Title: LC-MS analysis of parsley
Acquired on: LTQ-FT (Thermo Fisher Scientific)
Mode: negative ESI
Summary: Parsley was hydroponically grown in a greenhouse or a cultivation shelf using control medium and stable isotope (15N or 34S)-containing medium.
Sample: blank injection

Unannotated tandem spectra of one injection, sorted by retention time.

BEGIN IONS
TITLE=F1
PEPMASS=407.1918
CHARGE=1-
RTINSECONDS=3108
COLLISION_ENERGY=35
361.2076 999
389.0516 510
360.1261 463
311.1724 428
259.1967 356
389.7067 337
301.3681 308
388.0835 298
343.3703 251
339.2395 241
369.9136 223
363.0747 200
373.3043 175
334.9800 173
331.1603 142
387.1773 140
349.4063 136
295.1263 125
167.0673 113
362.1322 95
351.1428 91
269.1974 84
END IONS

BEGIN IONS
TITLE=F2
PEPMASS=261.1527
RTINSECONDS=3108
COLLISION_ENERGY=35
243.1229 999
215.0912 36
217.0368 33
245.2712 26
203.0806 24
240.9820 15
245.9918 10
END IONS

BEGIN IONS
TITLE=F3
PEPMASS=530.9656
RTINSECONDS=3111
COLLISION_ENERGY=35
513.1487 999
494.2547 587
484.3853 461
468.0941 427
456.9394 337
507.3234 320
508.7685 306
331.2401 222
383.1503 196
283.2413 195
382.2997 192
281.2343 188
410.7014 179
269.0526 170
511.9471 162
471.3860 159
503.2179 153
409.1274 153
440.8163 153
306.7796 144
219.1491 142
460.2255 110
END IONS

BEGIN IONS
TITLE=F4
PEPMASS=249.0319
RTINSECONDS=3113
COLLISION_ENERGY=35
230.0361 999
231.1823 632
154.9241 208
184.8529 205
92.8578 145
191.1142 132
221.2664 124
205.1443 89
180.9813 75
192.1073 74
203.0833 66
232.1389 59
136.8483 47
210.9543 32
201.2032 32
164.1025 30
233.1121 24
153.0697 19
149.8644 17
228.8288 17
END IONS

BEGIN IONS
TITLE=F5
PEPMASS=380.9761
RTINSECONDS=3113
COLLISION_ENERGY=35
337.1346 999
363.4215 541
312.1502 429
334.9615 412
280.6966 318
311.3544 298
233.1859 263
360.2235 202
285.0222 98
237.0879 90
169.0738 84
255.0960 78
329.0987 77
178.1691 76
313.2332 70
180.9583 62
END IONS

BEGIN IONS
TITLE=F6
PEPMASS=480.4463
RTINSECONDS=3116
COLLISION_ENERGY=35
435.4249 999
434.2486 866
462.0103 475
396.1151 450
331.9390 400
372.0634 389
281.1441 329
168.9190 322
224.2001 283
412.4076 265
413.1529 264
444.2823 254
438.1615 241
384.0298 239
293.1820 158
447.9858 148
377.0567 148
452.0136 144
201.8997 137
421.0651 125
407.4546 113
416.9936 102
END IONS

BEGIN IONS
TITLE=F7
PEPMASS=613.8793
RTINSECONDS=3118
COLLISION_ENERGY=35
596.1607 999
570.4808 741
515.1812 689
567.0260 453
567.8165 331
529.1008 289
578.2535 259
441.1251 181
439.1201 181
447.8441 175
566.0540 161
546.0791 155
530.0441 154
297.9166 113
483.4306 92
573.3542 81
568.5726 71
END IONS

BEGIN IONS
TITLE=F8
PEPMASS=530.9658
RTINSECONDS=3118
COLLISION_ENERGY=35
381.0864 999
513.4022 943
486.2922 899
443.0974 827
485.4794 723
512.7073 696
507.3892 608
469.8054 561
330.9757 528
495.1835 511
281.1011 484
491.9609 484
433.3035 391
341.1547 375
498.8323 375
218.9661 371
434.4020 366
484.8054 334
463.0129 328
442.2842 312
521.8325 312
486.9528 310
END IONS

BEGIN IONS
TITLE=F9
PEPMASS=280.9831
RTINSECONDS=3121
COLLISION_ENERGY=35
265.1376 999
236.9484 705
262.9864 639
235.0630 511
260.9744 69
253.1951 69
277.1375 35
225.9194 30
156.9908 28
237.8865 23
178.9498 21
218.9654 21
223.0458 21
96.9552 16
183.2119 13
204.7929 11
END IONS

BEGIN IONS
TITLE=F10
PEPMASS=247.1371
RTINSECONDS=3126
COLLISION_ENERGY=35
229.1184 999
END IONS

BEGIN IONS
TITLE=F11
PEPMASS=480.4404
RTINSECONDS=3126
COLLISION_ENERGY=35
434.3008 999
281.2069 414
436.3953 384
461.8582 308
350.0781 302
462.7752 255
388.9933 181
394.2858 173
413.1420 170
393.1786 161
383.9264 161
470.4496 149
437.1438 133
331.2574 126
369.1367 126
435.0762 110
408.3444 108
169.0241 90
223.9904 84
334.2249 82
367.1487 78
471.4305 72
END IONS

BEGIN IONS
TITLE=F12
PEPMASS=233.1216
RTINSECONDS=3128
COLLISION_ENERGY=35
215.1469 999
217.0521 24
END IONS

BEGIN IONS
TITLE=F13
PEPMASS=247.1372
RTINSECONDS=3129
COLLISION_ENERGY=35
229.2279 999
202.8849 25
231.2610 14
END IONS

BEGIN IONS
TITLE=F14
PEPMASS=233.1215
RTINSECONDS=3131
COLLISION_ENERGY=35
215.1270 999
217.1217 48
188.9720 18
END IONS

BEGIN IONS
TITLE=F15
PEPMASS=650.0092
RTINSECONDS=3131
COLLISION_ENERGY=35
631.9116 999
640.3436 629
588.5871 514
606.1157 466
603.8809 323
622.3436 310
415.4637 284
609.9334 282
500.1094 258
548.7564 204
365.0859 176
474.9689 102
578.4762 97
291.2191 93
559.8538 89
634.0621 82
629.7872 75
END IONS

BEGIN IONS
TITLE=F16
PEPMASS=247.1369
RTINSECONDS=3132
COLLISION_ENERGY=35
229.1774 999
202.9706 17
END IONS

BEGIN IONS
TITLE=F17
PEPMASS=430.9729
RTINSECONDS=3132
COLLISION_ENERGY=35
385.2826 999
413.0255 562
386.8838 375
168.9487 224
241.1849 202
412.1262 189
416.0317 153
311.1037 141
343.2166 137
414.2424 122
369.0014 114
227.1628 109
417.0897 105
283.2845 99
375.0486 89
401.3080 81
391.1555 79
222.1045 78
351.2505 78
231.2599 78
381.1521 75
148.8386 67
END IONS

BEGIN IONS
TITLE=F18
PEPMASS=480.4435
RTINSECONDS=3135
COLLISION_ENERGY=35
434.1706 999
462.1032 780
436.6878 747
444.0463 615
437.4265 574
429.9978 545
379.3518 518
439.9257 446
461.1397 418
276.2143 393
383.8962 385
405.0658 335
394.0407 334
223.9440 287
411.8580 235
392.6600 215
185.0202 203
332.1340 179
367.2436 179
407.0162 179
357.2170 178
463.0681 168
END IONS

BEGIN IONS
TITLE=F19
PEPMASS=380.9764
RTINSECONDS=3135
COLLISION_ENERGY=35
363.2079 999
362.1526 615
337.1259 489
219.2160 226
345.1741 177
119.0391 134
228.0265 127
338.1258 112
364.9042 110
333.2203 104
240.0942 92
361.1128 87
319.2670 75
193.9082 57
121.0856 57
341.0704 53
349.1000 52
201.0465 48
335.0186 44
285.1977 44
232.9718 44
296.7207 39
END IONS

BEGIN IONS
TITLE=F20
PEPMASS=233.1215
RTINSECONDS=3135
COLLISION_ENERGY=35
215.1132 999
189.0140 20
217.1828 18
END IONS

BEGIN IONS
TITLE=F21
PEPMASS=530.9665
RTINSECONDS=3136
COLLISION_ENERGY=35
484.9401 999
409.4631 953
512.5189 787
331.0123 558
486.3705 372
513.5022 293
383.2653 283
422.3351 275
253.0759 229
515.2842 166
385.0271 161
451.0439 159
282.0406 159
498.2632 139
463.0641 135
445.9742 132
395.2218 127
510.8472 126
354.0538 121
491.8544 113
471.2665 108
449.2474 107
END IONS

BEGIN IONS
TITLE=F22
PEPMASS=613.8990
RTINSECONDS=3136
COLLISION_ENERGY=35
596.0227 999
553.8306 351
439.5282 287
568.1336 279
597.0151 274
421.2228 265
555.5333 221
604.3005 198
545.7913 196
573.1370 149
290.6936 147
282.0525 125
471.6978 108
527.0411 107
191.1293 91
567.1279 50
END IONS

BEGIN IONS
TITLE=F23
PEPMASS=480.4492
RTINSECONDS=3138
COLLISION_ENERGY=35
435.0412 999
461.9232 816
437.3027 623
459.1255 615
418.9091 486
433.8064 442
331.0591 400
168.9968 375
412.2348 371
280.8740 363
453.0074 352
317.3299 290
435.9172 196
395.0568 180
327.8488 163
367.2568 157
400.3162 126
453.8671 102
413.1401 94
231.0603 94
464.8007 86
478.9470 71
END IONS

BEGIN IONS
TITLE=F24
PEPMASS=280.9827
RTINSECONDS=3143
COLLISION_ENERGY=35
265.0534 999
263.2350 943
237.1495 598
235.1215 475
245.0315 65
260.8205 61
208.8611 56
248.2637 44
253.2548 41
194.1605 17
197.0080 16
250.8377 16
239.1746 15
198.8720 13
END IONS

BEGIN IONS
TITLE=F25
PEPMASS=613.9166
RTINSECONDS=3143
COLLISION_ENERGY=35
567.8849 999
581.9573 726
573.0430 595
551.5524 510
569.4582 433
605.3530 420
595.8662 394
423.1970 360
573.9987 317
441.1825 280
547.2413 220
591.4338 217
388.2465 211
333.2915 208
603.4031 205
301.9494 200
483.9831 194
405.0572 167
542.7228 127
460.4490 123
529.7399 109
516.0153 106
END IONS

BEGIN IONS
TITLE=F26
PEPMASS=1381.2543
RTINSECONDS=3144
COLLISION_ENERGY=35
1158.8291 999
1336.7124 674
END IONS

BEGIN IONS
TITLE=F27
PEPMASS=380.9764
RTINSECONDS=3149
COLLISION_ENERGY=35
337.3132 999
363.4008 679
335.0726 666
361.2000 621
362.4097 552
345.3445 418
299.0032 361
343.8323 233
141.1420 200
343.0511 200
135.0867 176
257.2434 175
313.3276 140
321.2503 136
282.0621 129
371.9770 116
293.0889 109
169.0572 101
280.1057 96
302.9603 90
END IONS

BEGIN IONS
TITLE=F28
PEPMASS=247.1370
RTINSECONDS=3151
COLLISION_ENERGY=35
229.2369 999
202.8579 32
177.0259 14
END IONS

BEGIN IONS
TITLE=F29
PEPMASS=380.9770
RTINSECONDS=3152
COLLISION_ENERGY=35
362.2751 999
335.2736 484
363.1449 314
319.2279 304
293.3257 168
307.3210 155
336.3810 134
313.2884 107
311.2624 91
150.9758 78
303.0468 69
219.0120 60
334.1729 56
342.1735 56
231.2158 55
253.3124 51
361.3121 47
169.1353 46
285.1353 46
312.1768 42
353.3583 37
END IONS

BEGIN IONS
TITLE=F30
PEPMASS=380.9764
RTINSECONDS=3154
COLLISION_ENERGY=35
363.2150 999
335.3441 498
336.9789 369
362.3036 358
374.0561 155
364.1794 153
319.1267 136
231.2670 127
268.9992 127
295.3531 120
313.3362 112
265.1914 108
301.2730 104
282.1962 96
321.1442 93
342.9781 88
168.9151 87
344.3985 86
237.2838 79
153.1109 72
338.1854 68
298.2506 64
END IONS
